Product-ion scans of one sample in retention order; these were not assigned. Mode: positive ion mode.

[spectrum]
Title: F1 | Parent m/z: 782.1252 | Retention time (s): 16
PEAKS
196.7857 | 45
198.7798 | 42
254.7205 | 77
256.7156 | 100
258.7138 | 48
430.5223 | 72
432.5175 | 65
434.5142 | 47
488.4559 | 38
550.3804 | 36

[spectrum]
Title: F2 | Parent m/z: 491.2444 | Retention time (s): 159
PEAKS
111.0737 | 54
127.0866 | 46
155.0844 | 46
195.0915 | 50
226.1227 | 100
258.1056 | 45
297.1628 | 75
335.1394 | 51
380.1668 | 54
479.2366 | 50

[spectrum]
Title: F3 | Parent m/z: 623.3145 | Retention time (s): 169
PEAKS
127.0845 | 17
147.0778 | 20
155.0801 | 32
185.0917 | 17
226.1128 | 22
244.1303 | 100
245.1328 | 27
253.1376 | 17
438.2246 | 17
541.2567 | 15

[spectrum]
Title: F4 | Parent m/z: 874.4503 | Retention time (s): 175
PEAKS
116.0902 | 15
140.9022 | 12
244.1282 | 100
245.1319 | 23
246.1372 | 17
331.1601 | 45
476.8929 | 13
644.3089 | 13
687.3273 | 14
722.3561 | 13

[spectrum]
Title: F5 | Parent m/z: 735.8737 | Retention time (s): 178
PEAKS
87.0548 | 16
127.0821 | 29
147.0766 | 19
155.0798 | 50
170.0019 | 16
244.1283 | 100
245.1306 | 36
252.1353 | 27
331.1625 | 19
350.1341 | 17

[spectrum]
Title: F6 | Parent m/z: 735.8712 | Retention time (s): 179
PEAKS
98.0642 | 17
147.0742 | 24
155.0855 | 24
185.0828 | 15
244.1280 | 100
258.8177 | 18
302.1610 | 17
349.1792 | 18
504.2667 | 16
717.2093 | 18

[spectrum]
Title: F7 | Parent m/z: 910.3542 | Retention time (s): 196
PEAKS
183.1489 | 17
208.1120 | 12
226.1188 | 16
233.0006 | 12
357.2207 | 15
366.1461 | 14
478.2307 | 15
711.0369 | 19
825.3281 | 13
910.3554 | 100

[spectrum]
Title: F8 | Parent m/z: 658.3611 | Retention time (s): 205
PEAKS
183.1113 | 14
279.1333 | 100
285.1749 | 14
386.7274 | 15
435.2540 | 22
483.7763 | 19
534.8662 | 14
544.2811 | 14
579.3471 | 20
641.3318 | 16

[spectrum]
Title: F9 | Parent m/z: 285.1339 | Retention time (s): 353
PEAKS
86.0552 | 22
102.0918 | 22
106.0876 | 72
118.0776 | 24
159.1199 | 32
175.0647 | 25
181.1021 | 21
244.2584 | 41
268.2649 | 50
270.2832 | 100

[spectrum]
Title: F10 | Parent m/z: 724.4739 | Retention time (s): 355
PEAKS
98.9164 | 7
233.9635 | 8
259.1185 | 12
310.2974 | 10
422.9511 | 8
437.1936 | 100
437.3504 | 9
438.1941 | 22
521.2087 | 8
625.1287 | 8

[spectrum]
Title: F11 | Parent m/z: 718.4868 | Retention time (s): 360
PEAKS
80.9451 | 13
149.9920 | 10
184.0746 | 10
256.2658 | 12
304.2845 | 100
304.3316 | 11
305.2856 | 37
325.7198 | 13
437.1923 | 41
438.1947 | 32

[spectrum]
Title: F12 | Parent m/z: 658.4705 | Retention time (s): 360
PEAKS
119.1428 | 9
199.0255 | 10
244.2640 | 100
245.2666 | 21
349.2743 | 11
390.0106 | 9
437.1946 | 15
439.2116 | 10
532.8774 | 9
571.1167 | 9

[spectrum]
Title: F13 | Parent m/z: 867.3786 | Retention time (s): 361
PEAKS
433.6508 | 6
437.1925 | 33
438.1898 | 8
453.1693 | 100
453.2259 | 11
453.2590 | 10
453.9639 | 6
454.1708 | 20
455.1747 | 9
571.0829 | 6

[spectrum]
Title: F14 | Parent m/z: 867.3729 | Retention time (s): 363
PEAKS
328.6536 | 4
436.9313 | 5
437.1957 | 12
437.2330 | 4
453.1682 | 100
454.1702 | 30
455.1688 | 25
456.1710 | 4
487.9911 | 4

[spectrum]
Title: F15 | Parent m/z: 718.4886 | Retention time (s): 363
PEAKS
171.0038 | 5
210.0003 | 5
286.2700 | 8
302.2667 | 17
304.2860 | 100
305.2886 | 18
306.2909 | 6
354.7452 | 5
437.1927 | 11
438.2013 | 7

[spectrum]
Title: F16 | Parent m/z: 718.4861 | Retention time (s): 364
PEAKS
86.0967 | 10
286.2700 | 9
302.2689 | 35
302.3169 | 9
303.2697 | 20
304.2849 | 100
305.2845 | 40
402.8412 | 9
437.1927 | 32
438.1981 | 15

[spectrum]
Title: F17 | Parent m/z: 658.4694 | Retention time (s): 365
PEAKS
119.0841 | 14
123.1223 | 11
242.2833 | 21
244.2628 | 100
245.2895 | 10
374.8889 | 10
437.1923 | 26
467.2267 | 11
467.8803 | 10
489.1775 | 10

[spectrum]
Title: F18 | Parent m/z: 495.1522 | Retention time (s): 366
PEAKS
134.9978 | 11
201.1287 | 13
264.9911 | 13
330.1041 | 13
331.0040 | 14
356.9502 | 11
416.0218 | 15
437.1954 | 100
438.1950 | 75
441.1591 | 14

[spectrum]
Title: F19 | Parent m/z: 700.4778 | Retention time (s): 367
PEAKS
119.0831 | 10
268.2635 | 100
269.2666 | 33
286.2731 | 70
287.2773 | 14
288.2900 | 19
289.2918 | 11
290.1038 | 11
437.1959 | 18
438.2019 | 12

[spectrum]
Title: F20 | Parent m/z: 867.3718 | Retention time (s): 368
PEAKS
453.1682 | 100
454.1718 | 29
455.1689 | 15

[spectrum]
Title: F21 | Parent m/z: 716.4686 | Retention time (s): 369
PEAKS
67.9722 | 12
120.0864 | 14
231.1293 | 12
302.2669 | 100
303.2768 | 47
304.2839 | 54
369.6808 | 13
437.1888 | 32
438.2057 | 12
619.1148 | 12

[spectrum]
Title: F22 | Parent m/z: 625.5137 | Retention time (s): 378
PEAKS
165.0876 | 11
213.1056 | 13
234.8857 | 15
311.1229 | 12
324.2497 | 100
325.2568 | 21
437.1961 | 15
437.7921 | 11
468.7969 | 15
480.8601 | 12

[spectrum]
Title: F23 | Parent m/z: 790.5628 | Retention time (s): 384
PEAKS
117.0912 | 20
162.0484 | 12
171.9073 | 14
184.0721 | 100
338.0210 | 12
437.1831 | 15
445.2608 | 12
604.7665 | 14
605.5561 | 21
606.5547 | 25

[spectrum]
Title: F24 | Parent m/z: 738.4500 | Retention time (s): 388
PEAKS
176.0653 | 13
233.9054 | 11
314.2064 | 14
323.1653 | 10
325.2483 | 12
437.1923 | 100
437.2451 | 15
438.2004 | 27
463.2392 | 11
679.3190 | 12

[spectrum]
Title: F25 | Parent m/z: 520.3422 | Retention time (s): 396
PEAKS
125.0178 | 16
166.0701 | 15
184.0713 | 100
210.0927 | 16
220.0475 | 15
272.2925 | 17
293.1386 | 14
310.1540 | 14
356.9580 | 16
520.3403 | 16

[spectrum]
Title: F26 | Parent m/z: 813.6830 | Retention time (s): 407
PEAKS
120.9637 | 24
183.9677 | 14
184.0725 | 100
185.0733 | 14
194.0955 | 15
207.9955 | 23
460.2457 | 15
560.2993 | 13
671.2927 | 14
689.6641 | 16

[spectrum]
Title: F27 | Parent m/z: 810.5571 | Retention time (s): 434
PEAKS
89.0566 | 19
133.0827 | 17
134.0202 | 14
165.0849 | 11
177.1094 | 19
184.0722 | 100
185.0693 | 15
248.2059 | 12
291.2303 | 27
810.5599 | 17

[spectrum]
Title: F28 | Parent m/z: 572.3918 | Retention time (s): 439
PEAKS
99.0430 | 14
149.0223 | 97
171.0066 | 13
205.0841 | 18
241.0740 | 14
294.2397 | 32
301.1404 | 100
302.1441 | 25
303.1469 | 19
359.0115 | 13

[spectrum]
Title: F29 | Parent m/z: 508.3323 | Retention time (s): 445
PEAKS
111.0381 | 18
136.0717 | 21
140.9967 | 17
155.0640 | 17
259.1207 | 19
368.2604 | 17
381.1918 | 27
406.1278 | 18
421.2170 | 26
508.3322 | 100

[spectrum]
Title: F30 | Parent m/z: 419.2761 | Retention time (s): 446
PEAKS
97.0960 | 13
124.9955 | 13
141.0509 | 15
149.0246 | 14
156.9808 | 14
171.0604 | 27
227.0046 | 14
257.1417 | 14
293.1351 | 14
419.2766 | 100

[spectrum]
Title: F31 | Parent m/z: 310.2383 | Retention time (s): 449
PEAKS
63.0180 | 12
107.0475 | 100
121.0633 | 19
149.0576 | 32
163.1122 | 17
180.9017 | 12
181.0969 | 10
189.0497 | 11
191.1766 | 13
229.1120 | 10

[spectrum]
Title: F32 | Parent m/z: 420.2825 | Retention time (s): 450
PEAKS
83.0096 | 21
102.0930 | 19
110.9753 | 18
129.0958 | 22
171.0625 | 21
188.0807 | 22
188.8366 | 18
333.1626 | 19
339.2234 | 19
420.2826 | 100

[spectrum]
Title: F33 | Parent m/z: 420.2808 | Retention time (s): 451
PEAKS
112.0522 | 20
124.9844 | 18
159.0423 | 18
159.0824 | 17
203.0730 | 17
254.9216 | 21
293.1308 | 21
333.1595 | 16
407.0457 | 16
420.2803 | 100

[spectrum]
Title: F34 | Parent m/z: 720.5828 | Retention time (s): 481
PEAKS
163.0557 | 9
184.0724 | 100
185.0748 | 10
267.2643 | 9
297.2333 | 9
357.6529 | 9
413.1198 | 10
513.2205 | 10
576.4877 | 10
578.5319 | 9

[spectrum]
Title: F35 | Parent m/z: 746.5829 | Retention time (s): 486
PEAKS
78.9931 | 7
135.1179 | 7
184.0734 | 100
185.0743 | 10
191.1873 | 7
216.9238 | 7
239.2409 | 7
298.1831 | 7
605.5494 | 38
606.5569 | 20

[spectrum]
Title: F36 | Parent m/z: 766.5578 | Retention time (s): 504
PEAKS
109.0987 | 10
184.0734 | 100
313.2672 | 11
431.3532 | 11
577.5212 | 13
578.5227 | 16
579.5222 | 15
605.5542 | 12
629.5478 | 14
709.5200 | 11

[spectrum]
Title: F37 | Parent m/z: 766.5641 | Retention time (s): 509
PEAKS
184.0712 | 100
185.0723 | 57
241.1696 | 16
293.1555 | 17
391.3072 | 17
562.2773 | 14
564.5421 | 16
577.5208 | 22
627.5432 | 19
709.5071 | 15

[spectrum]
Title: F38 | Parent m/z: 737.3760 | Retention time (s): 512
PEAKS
164.0014 | 16
184.0719 | 100
185.0753 | 13
243.8722 | 14
296.0044 | 14
337.2649 | 13
386.1458 | 16
679.4147 | 58
680.4156 | 29
681.4213 | 15

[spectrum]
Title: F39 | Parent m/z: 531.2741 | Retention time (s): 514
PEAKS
107.0835 | 13
109.0965 | 15
111.0468 | 11
117.0689 | 11
118.0842 | 12
119.0833 | 100
121.0889 | 11
133.0631 | 20
263.1241 | 19
395.1425 | 11

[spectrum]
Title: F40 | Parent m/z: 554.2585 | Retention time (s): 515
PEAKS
111.0444 | 16
177.1091 | 17
240.1489 | 17
271.2078 | 17
285.1178 | 20
321.2046 | 19
419.1818 | 27
420.1822 | 31
551.2456 | 17
554.2609 | 100

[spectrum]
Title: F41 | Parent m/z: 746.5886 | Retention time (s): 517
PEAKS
111.1198 | 6
131.9321 | 6
184.0732 | 100
288.2649 | 6
483.3437 | 6
603.5264 | 9
604.5414 | 6
605.5464 | 48
606.5538 | 13
607.5660 | 6

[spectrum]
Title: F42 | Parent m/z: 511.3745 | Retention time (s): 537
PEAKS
97.0258 | 11
157.1007 | 11
175.1113 | 25
175.1311 | 13
202.1228 | 35
203.1264 | 10
220.1334 | 22
230.1196 | 19
248.1284 | 100
266.1391 | 29

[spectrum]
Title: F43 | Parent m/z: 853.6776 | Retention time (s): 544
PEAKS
184.0744 | 100
579.5303 | 21
782.5685 | 25
783.5773 | 22
792.5994 | 27
794.6115 | 22
796.5642 | 34
850.6315 | 23
851.6588 | 27
853.6714 | 22

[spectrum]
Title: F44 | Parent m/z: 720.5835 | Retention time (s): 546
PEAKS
86.0967 | 12
95.0831 | 9
184.0731 | 100
184.1021 | 10
339.2952 | 12
341.2996 | 13
479.4532 | 9
577.1513 | 9
577.5259 | 21
720.5880 | 11

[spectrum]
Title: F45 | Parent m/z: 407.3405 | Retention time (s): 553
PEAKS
109.1007 | 10
133.0808 | 10
176.0709 | 10
181.0620 | 9
183.0845 | 12
184.0730 | 100
187.1032 | 11
264.2687 | 34
295.1397 | 9
384.3821 | 10

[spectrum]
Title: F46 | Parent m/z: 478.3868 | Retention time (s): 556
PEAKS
133.0809 | 9
151.0105 | 11
228.1202 | 11
254.2429 | 11
283.2615 | 9
337.2101 | 9
337.2722 | 10
404.3192 | 10
475.3274 | 9
478.3861 | 100

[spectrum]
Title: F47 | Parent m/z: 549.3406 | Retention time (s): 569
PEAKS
87.0419 | 85
169.0962 | 41
183.0634 | 39
197.0869 | 48
207.0640 | 63
266.1651 | 44
282.2773 | 100
439.2344 | 39
513.6172 | 42
549.3356 | 57

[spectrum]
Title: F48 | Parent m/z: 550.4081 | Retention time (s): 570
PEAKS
136.0903 | 17
165.1286 | 16
177.1118 | 16
183.0650 | 29
184.0703 | 15
282.2394 | 19
282.2830 | 41
433.2541 | 19
489.3168 | 26
550.4104 | 100

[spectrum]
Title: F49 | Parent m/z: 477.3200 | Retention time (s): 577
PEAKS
153.0547 | 33
155.0599 | 14
197.1846 | 13
210.0899 | 12
253.0723 | 21
282.2803 | 14
284.8126 | 11
365.1960 | 49
366.1990 | 20
477.3170 | 100

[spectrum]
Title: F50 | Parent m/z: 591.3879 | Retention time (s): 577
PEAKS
46.9712 | 7
151.0700 | 6
197.1232 | 7
284.2593 | 6
310.3076 | 9
312.2932 | 6
367.1429 | 7
479.2617 | 19
480.2711 | 9
591.3890 | 100

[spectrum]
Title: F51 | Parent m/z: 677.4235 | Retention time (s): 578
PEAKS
137.0567 | 13
286.8155 | 12
329.2128 | 12
477.3251 | 14
505.2726 | 14
506.2735 | 15
617.4083 | 32
674.4708 | 13
675.4518 | 16
677.4244 | 100

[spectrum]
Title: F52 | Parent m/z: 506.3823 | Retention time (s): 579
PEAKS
177.1700 | 13
179.0908 | 16
245.1497 | 20
254.2493 | 100
255.2552 | 34
306.9834 | 15
313.2740 | 13
365.1543 | 14
504.3582 | 18
506.3779 | 65

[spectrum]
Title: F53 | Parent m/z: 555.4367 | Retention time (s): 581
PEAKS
190.1231 | 26
197.0807 | 60
206.1164 | 19
208.1331 | 21
218.1179 | 20
234.1094 | 52
236.1272 | 64
252.1234 | 32
254.1377 | 100
255.1424 | 29

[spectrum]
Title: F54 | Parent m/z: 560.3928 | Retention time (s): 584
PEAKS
197.0795 | 26
236.1281 | 29
252.1219 | 14
255.1410 | 14
336.1364 | 13
388.2464 | 34
448.2657 | 19
500.3755 | 31
501.3739 | 10
560.3922 | 100

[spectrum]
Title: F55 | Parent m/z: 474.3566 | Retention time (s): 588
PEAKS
97.0261 | 24
125.0574 | 43
135.0439 | 17
153.0522 | 100
171.0633 | 56
305.1371 | 19
360.2220 | 17
362.2306 | 21
365.1967 | 21
474.3564 | 33

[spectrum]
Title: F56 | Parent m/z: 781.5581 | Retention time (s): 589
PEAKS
117.0898 | 8
146.9812 | 11
184.0722 | 53
391.2827 | 97
392.2867 | 25
413.2666 | 100
413.3199 | 8
414.2685 | 35
578.5208 | 8
723.4945 | 17

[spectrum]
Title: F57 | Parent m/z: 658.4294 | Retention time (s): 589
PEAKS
228.1374 | 23
246.1474 | 19
274.1403 | 29
292.1530 | 57
293.1562 | 13
310.1619 | 23
314.1396 | 11
487.2863 | 14
598.4133 | 21
658.4252 | 100

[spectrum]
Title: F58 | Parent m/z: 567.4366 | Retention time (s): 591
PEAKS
174.1261 | 8
175.1131 | 8
202.1222 | 45
220.1339 | 13
221.1318 | 12
230.1160 | 13
248.1291 | 100
249.1319 | 23
266.1380 | 65
267.1423 | 15

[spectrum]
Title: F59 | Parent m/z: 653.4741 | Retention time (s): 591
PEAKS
102.0729 | 15
246.1500 | 16
247.1353 | 15
256.1320 | 24
264.2648 | 24
274.1435 | 39
292.1559 | 100
293.1631 | 14
294.1606 | 17
310.1650 | 38

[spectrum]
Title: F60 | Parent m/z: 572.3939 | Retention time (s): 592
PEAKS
202.1234 | 11
248.1299 | 23
249.1345 | 10
266.1399 | 17
348.1429 | 10
400.2468 | 15
460.2674 | 23
512.3738 | 16
513.3729 | 9
572.3921 | 100

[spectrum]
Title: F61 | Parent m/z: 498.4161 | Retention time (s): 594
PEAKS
91.0562 | 10
244.2635 | 27
254.2478 | 100
255.1218 | 10
255.2491 | 29
256.2528 | 13
268.2608 | 23
272.2583 | 60
273.2602 | 13
424.3445 | 13

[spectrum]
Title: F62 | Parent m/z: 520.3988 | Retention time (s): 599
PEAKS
254.2476 | 100
255.2523 | 21
267.1560 | 8
520.3972 | 34

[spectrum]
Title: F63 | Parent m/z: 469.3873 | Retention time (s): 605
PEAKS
133.0873 | 12
153.0897 | 10
184.8934 | 11
226.0827 | 11
269.0804 | 10
363.0068 | 11
430.3082 | 10
454.3715 | 15
458.1662 | 11
469.3858 | 100

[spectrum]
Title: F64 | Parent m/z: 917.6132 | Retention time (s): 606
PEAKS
415.1766 | 58
416.1807 | 37
471.2372 | 100
472.2418 | 35
527.3007 | 95
528.3035 | 43
581.2368 | 66
637.2999 | 61
638.3057 | 27
693.3610 | 37

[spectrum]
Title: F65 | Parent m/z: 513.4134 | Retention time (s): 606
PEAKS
144.9302 | 6
157.0953 | 6
244.2637 | 8
254.2548 | 6
268.2642 | 43
269.2644 | 7
272.3022 | 6
273.2675 | 7
381.7908 | 6
513.4131 | 100

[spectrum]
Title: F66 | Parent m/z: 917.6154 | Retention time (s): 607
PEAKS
415.1742 | 100
471.2372 | 68
527.3010 | 72
528.3060 | 42
563.2271 | 35
581.2409 | 82
637.2996 | 29
638.3065 | 27
675.3484 | 25
693.3669 | 27

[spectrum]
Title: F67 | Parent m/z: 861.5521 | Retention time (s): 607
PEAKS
415.1740 | 81
471.2400 | 100
527.3020 | 89
528.3071 | 50
563.2227 | 33
581.2402 | 44
583.3692 | 27
619.2905 | 35
637.2961 | 27
675.3590 | 24

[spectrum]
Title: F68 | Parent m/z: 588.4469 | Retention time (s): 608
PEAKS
167.0730 | 24
177.0519 | 15
181.0504 | 32
193.0476 | 32
195.0671 | 20
211.0639 | 20
213.0762 | 100
214.0805 | 24
235.0628 | 18
479.2430 | 15

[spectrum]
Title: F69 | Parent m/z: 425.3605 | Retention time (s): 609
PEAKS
105.0710 | 9
109.1006 | 11
139.0583 | 9
161.1272 | 11
177.1620 | 12
184.8829 | 9
226.9566 | 11
258.7923 | 9
268.2686 | 15
425.3627 | 100

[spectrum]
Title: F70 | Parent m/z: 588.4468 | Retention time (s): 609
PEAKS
121.0674 | 22
167.0722 | 22
177.0878 | 32
193.0492 | 35
195.0644 | 37
211.0607 | 49
213.0761 | 100
253.0721 | 23
330.2920 | 22
479.2628 | 37

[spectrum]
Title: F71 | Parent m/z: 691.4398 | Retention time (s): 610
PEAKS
205.0851 | 18
233.0775 | 18
251.0910 | 61
252.0949 | 22
269.1046 | 11
325.1609 | 14
510.4995 | 16
580.3230 | 12
631.4215 | 21
691.4386 | 100

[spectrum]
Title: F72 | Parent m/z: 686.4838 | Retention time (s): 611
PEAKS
101.0691 | 11
205.0857 | 15
207.1353 | 11
223.0940 | 13
233.0822 | 27
251.0912 | 100
269.1007 | 18
325.1642 | 29
326.1668 | 17
364.2025 | 11

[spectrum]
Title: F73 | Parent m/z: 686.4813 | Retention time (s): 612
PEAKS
205.0880 | 21
229.1449 | 14
234.0835 | 18
251.0910 | 100
252.0876 | 23
269.1028 | 58
270.1075 | 20
290.1374 | 18
308.1459 | 35
325.1623 | 44

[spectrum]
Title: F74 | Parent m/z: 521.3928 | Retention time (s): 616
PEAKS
145.0955 | 27
149.0951 | 26
191.1025 | 26
233.1405 | 33
250.1416 | 54
255.2424 | 33
267.1570 | 57
277.0928 | 25
322.1995 | 100
324.2008 | 25

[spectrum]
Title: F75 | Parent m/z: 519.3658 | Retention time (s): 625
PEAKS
182.0471 | 7
185.0884 | 4
189.1590 | 4
236.0999 | 4
252.8818 | 6
295.1237 | 4
405.9676 | 4
407.2411 | 31
408.2455 | 11
519.3672 | 100

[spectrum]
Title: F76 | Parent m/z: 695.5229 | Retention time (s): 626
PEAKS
133.0866 | 6
256.1327 | 12
274.1425 | 14
292.1535 | 11
302.1370 | 17
320.1499 | 100
321.1558 | 25
322.1566 | 11
394.2396 | 9
693.4669 | 9

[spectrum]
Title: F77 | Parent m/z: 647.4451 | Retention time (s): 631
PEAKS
183.0519 | 14
264.2646 | 17
423.2188 | 17
447.7801 | 15
506.5320 | 15
517.3105 | 16
535.3256 | 21
536.3178 | 21
632.6351 | 17
647.4503 | 100

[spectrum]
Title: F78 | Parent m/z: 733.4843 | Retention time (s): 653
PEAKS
251.0944 | 18
279.0866 | 15
280.0883 | 19
297.1008 | 17
305.1718 | 15
673.4725 | 24
674.4674 | 15
730.5246 | 18
731.5176 | 21
733.4893 | 100

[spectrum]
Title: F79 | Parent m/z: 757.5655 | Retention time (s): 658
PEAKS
86.0950 | 12
184.0732 | 100
184.1135 | 12
200.1180 | 12
226.9538 | 12
233.0281 | 13
332.9746 | 11
377.7430 | 13
520.3563 | 13
727.4678 | 12

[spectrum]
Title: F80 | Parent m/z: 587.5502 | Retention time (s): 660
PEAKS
90.9747 | 5
111.1159 | 4
134.0161 | 5
136.1741 | 6
139.9697 | 5
216.9252 | 5
233.0255 | 10
432.3658 | 5
459.2668 | 5
587.5493 | 100

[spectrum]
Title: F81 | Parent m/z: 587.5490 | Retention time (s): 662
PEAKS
89.0584 | 11
239.0845 | 7
242.8955 | 8
345.1300 | 7
371.2345 | 7
429.2791 | 8
470.1457 | 7
496.3046 | 7
551.3022 | 8
587.5480 | 100

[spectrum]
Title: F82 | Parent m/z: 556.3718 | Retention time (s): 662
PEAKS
179.1441 | 52
195.1271 | 52
214.9963 | 46
216.9223 | 45
238.1326 | 50
242.2268 | 43
259.0101 | 43
270.2105 | 100
295.1537 | 42
327.2063 | 44

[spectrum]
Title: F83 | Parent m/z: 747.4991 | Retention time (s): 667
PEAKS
149.0974 | 12
184.0727 | 49
185.0761 | 14
251.0900 | 32
269.0983 | 18
270.1047 | 17
606.5453 | 13
744.5392 | 35
745.5311 | 20
747.5008 | 100

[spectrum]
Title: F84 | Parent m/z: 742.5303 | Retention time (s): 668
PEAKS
141.0839 | 16
164.0217 | 16
184.0712 | 50
251.0909 | 100
269.1021 | 47
270.1076 | 29
308.1512 | 22
363.1853 | 16
559.8806 | 18
742.5217 | 52

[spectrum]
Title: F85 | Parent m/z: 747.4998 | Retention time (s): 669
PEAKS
184.0725 | 44
223.0986 | 17
251.0908 | 69
252.0966 | 26
269.1004 | 28
635.3796 | 15
687.4751 | 24
744.5414 | 42
745.5394 | 26
747.5027 | 100

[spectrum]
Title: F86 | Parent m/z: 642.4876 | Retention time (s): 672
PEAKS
149.0573 | 33
181.0465 | 44
207.0642 | 23
209.0784 | 31
211.0567 | 56
213.0739 | 100
235.0596 | 25
253.0705 | 40
254.0683 | 31
309.1276 | 33

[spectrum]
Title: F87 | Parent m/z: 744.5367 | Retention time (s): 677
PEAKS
184.0730 | 46
251.0922 | 76
269.1010 | 100
308.1477 | 22
326.1570 | 18
605.5367 | 23
632.4016 | 20
687.4796 | 19
742.5349 | 22
744.5331 | 98

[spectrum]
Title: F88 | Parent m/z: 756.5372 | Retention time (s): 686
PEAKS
80.9433 | 8
87.0438 | 10
184.0738 | 23
216.9241 | 8
218.9178 | 9
223.9599 | 10
320.1512 | 25
321.1496 | 25
698.5161 | 12
756.5361 | 100

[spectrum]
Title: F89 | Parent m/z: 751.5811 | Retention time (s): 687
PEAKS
292.1506 | 13
302.1380 | 17
308.9606 | 9
320.1488 | 100
321.1517 | 26
338.1618 | 17
497.2746 | 9
747.4910 | 10
748.5319 | 10
749.5427 | 12

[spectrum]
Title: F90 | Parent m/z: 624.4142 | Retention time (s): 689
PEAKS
117.0923 | 12
383.1341 | 25
439.2010 | 41
440.2139 | 15
495.2653 | 100
496.2681 | 31
551.3248 | 90
552.3336 | 12
607.3882 | 39
608.3940 | 17

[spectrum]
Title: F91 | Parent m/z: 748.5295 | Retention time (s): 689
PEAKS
152.1122 | 16
251.0901 | 15
292.1573 | 15
302.1430 | 23
320.1494 | 100
321.1521 | 37
338.1572 | 24
451.2820 | 25
689.5150 | 18
748.5219 | 16

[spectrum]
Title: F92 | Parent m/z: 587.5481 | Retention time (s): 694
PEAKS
133.0851 | 9
205.1855 | 7
226.8573 | 7
263.1574 | 7
419.8857 | 7
445.4021 | 7
528.1832 | 7
541.2465 | 7
556.2354 | 8
587.5509 | 100

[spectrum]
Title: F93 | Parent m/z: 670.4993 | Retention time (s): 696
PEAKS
147.0159 | 15
177.0934 | 11
216.9275 | 11
431.3738 | 11
473.4443 | 11
558.3719 | 29
559.3788 | 12
629.3723 | 26
667.6160 | 14
670.4990 | 100

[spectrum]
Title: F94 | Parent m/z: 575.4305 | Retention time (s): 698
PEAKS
123.0832 | 12
147.0757 | 12
207.1734 | 13
254.2533 | 14
283.2758 | 12
403.8372 | 14
463.3027 | 46
464.3123 | 22
509.6938 | 14
575.4294 | 100

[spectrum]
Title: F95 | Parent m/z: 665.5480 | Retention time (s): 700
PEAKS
134.0900 | 16
174.1276 | 26
177.1295 | 24
204.1362 | 50
230.1221 | 17
248.1289 | 15
249.2481 | 16
250.1532 | 15
276.1251 | 100
294.1302 | 29

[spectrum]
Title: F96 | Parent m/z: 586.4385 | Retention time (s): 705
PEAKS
158.9622 | 12
331.9781 | 14
362.1847 | 13
418.2488 | 23
419.2541 | 25
474.3146 | 100
475.3127 | 50
530.3778 | 59
531.3883 | 19
586.4465 | 22

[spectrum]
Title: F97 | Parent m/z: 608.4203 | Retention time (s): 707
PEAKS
162.9976 | 9
177.0511 | 11
238.0867 | 13
246.9804 | 10
284.2596 | 10
288.9491 | 9
299.2730 | 10
312.3497 | 9
521.2368 | 11
608.4169 | 100

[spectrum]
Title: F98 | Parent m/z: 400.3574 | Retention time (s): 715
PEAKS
88.0721 | 8
116.9890 | 11
133.0873 | 9
152.0141 | 9
173.0161 | 9
183.0678 | 11
259.1818 | 10
391.7623 | 9
398.3882 | 9
400.3560 | 100

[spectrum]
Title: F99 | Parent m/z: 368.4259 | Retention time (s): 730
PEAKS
107.0836 | 10
115.1348 | 9
147.0101 | 7
147.1210 | 7
164.9166 | 7
173.1213 | 8
175.0727 | 8
186.1826 | 8
231.1475 | 7
368.4264 | 100

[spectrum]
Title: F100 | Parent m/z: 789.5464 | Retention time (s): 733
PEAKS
131.1023 | 16
184.0721 | 100
234.9406 | 16
247.2456 | 17
353.1598 | 18
695.6019 | 17
731.4995 | 17
786.5773 | 41
787.6205 | 19
789.5494 | 69

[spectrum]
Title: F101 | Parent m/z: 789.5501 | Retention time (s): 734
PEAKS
124.0836 | 16
177.1485 | 20
184.0723 | 100
279.0856 | 17
297.0980 | 17
323.1237 | 16
524.3715 | 16
786.5836 | 24
787.5944 | 27
789.5495 | 94

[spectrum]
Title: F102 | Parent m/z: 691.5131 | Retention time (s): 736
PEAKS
127.9576 | 13
147.0244 | 12
177.0111 | 12
190.9265 | 15
242.0765 | 14
577.3647 | 14
579.3887 | 19
689.4978 | 52
689.5649 | 14
691.5109 | 100

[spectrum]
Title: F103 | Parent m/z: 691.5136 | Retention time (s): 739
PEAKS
162.0499 | 14
190.0215 | 13
195.0303 | 13
239.9830 | 14
241.0743 | 24
299.1390 | 13
468.4149 | 14
579.3966 | 35
689.4938 | 33
691.5083 | 100

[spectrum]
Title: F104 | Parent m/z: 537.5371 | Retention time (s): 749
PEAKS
141.0694 | 14
176.0677 | 21
218.9124 | 13
225.0345 | 19
265.2686 | 14
267.1141 | 15
282.2766 | 100
299.3134 | 27
327.0512 | 18
371.1602 | 14

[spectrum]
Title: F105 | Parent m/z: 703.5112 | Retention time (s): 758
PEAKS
157.1209 | 9
166.0901 | 7
181.0483 | 7
536.1993 | 7
591.3836 | 27
592.3868 | 12
605.5563 | 14
620.1180 | 7
701.4217 | 7
703.5102 | 100

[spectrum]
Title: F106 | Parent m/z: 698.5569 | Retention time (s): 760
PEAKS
181.0491 | 34
191.0667 | 17
207.0658 | 22
209.0814 | 44
225.0753 | 12
253.0704 | 100
254.0765 | 13
309.1346 | 35
327.1447 | 15
560.4977 | 17

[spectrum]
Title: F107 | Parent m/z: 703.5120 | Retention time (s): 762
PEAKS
181.0487 | 4
253.0704 | 4
254.0799 | 2
255.0740 | 3
327.1423 | 3
461.4768 | 3
479.2585 | 4
591.3876 | 12
592.3915 | 6
703.5144 | 100

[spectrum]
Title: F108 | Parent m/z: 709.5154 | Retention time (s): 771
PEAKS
192.9292 | 19
280.0862 | 19
495.2671 | 43
496.2769 | 20
551.3306 | 65
552.3406 | 52
607.3908 | 100
608.3979 | 35
663.4534 | 71
664.4562 | 43

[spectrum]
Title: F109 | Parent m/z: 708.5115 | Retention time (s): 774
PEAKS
495.2698 | 54
496.2713 | 30
551.3290 | 72
552.3287 | 32
607.3921 | 100
608.3934 | 34
609.4010 | 12
663.4518 | 57
664.4567 | 31
665.4612 | 13

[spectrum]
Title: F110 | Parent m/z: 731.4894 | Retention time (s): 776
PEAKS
607.3874 | 7
685.4352 | 9
686.4382 | 100
686.5270 | 8
687.4404 | 99
687.5455 | 7
688.4427 | 23
689.4429 | 10
704.4521 | 6
728.4747 | 6

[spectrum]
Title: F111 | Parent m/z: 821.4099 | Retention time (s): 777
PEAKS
140.1363 | 9
155.1175 | 8
156.1151 | 8
158.1544 | 9
162.1035 | 12
165.1370 | 8
185.1152 | 9
685.4351 | 100
686.4374 | 91
687.4350 | 25

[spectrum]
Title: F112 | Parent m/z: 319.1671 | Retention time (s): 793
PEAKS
170.0783 | 11
213.1125 | 62
220.0797 | 11
236.1066 | 13
237.1119 | 15
261.1161 | 15
262.1123 | 14
278.1436 | 18
303.1414 | 11
319.1675 | 100

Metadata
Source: Homo sapiens
Acquired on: maXis
Study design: Sputum samples were collected from a single non-cystic fibrosis patient at several time points. The design is a longitudinal series with three injections per time point, plus blanks.
This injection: material: sputum; method: maXis; time: day -230; clinical group: non-cystic fibrosis
Data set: Rapid Response non-CF1
Accession: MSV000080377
